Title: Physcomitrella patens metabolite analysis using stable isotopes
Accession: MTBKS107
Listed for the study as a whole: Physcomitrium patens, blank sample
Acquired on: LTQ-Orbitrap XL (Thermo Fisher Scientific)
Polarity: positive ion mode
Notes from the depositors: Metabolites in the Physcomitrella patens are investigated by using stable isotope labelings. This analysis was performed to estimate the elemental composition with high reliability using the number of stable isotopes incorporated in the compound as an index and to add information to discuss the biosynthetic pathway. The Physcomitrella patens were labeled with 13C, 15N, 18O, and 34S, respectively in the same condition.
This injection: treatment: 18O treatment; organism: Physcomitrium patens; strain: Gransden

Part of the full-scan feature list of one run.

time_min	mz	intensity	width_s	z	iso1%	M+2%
5.51	686.628	2.8e5	7	-	-	-
5.51	448.761	2.8e5	8	-	-	-
5.51	140.011	2.6e5	22	-	-	-
5.51	944.479	1.7e5	9	-	-	-
5.54	554.663	8.3e5	7	-	-	-
5.54	350.783	8.1e5	7	-	-	-
5.54	600.669	8.1e5	7	-	-	-
5.54	176.894	8.1e5	7	-	-	-
5.54	606.635	7.7e5	7	-	-	-
5.54	518.705	6.3e5	7	-	-	-
5.54	470.702	5.7e5	7	-	-	-
5.54	690.596	5.5e5	7	-	-	-
5.54	312.827	5.3e5	7	-	-	-
5.54	638.625	5.2e5	7	-	-	-
5.54	556.661	4.8e5	7	-	-	-
5.54	858.519	4.6e5	7	-	-	-
5.54	774.558	4.3e5	7	-	-	-
5.54	258.857	4.0e5	7	-	-	-
5.54	196.878	3.5e5	7	-	-	-
5.54	860.517	3.5e5	7	-	-	-
5.54	602.667	3.4e5	7	-	-	-
5.54	364.801	3.3e5	8	-	-	-
5.54	776.556	3.3e5	10	-	-	-
5.54	280.839	3.2e5	7	-	-	-
5.54	704.612	3.0e5	5	-	-	-
5.54	692.594	2.9e5	10	-	-	-
5.54	342.819	2.8e5	7	-	-	-
5.54	472.700	2.1e5	7	-	-	-
5.54	158.922	2.0e5	7	-	-	-
5.54	942.480	1.6e5	7	-	-	-
5.54	590.662	1.5e5	9	-	-	-
5.54	668.593	1.4e5	5	-	-	-
5.54	674.623	1.3e5	10	-	-	-
5.54	300.809	1.3e5	7	-	-	-
5.54	584.631	1.2e5	5	-	-	-
5.57	176.900	1.2e5	7	-	-	-
5.60	538.669	6.3e5	7	-	-	-
5.60	372.743	5.0e5	5	-	-	-
5.60	540.667	4.5e5	7	-	-	-
5.60	288.782	4.3e5	5	-	-	-
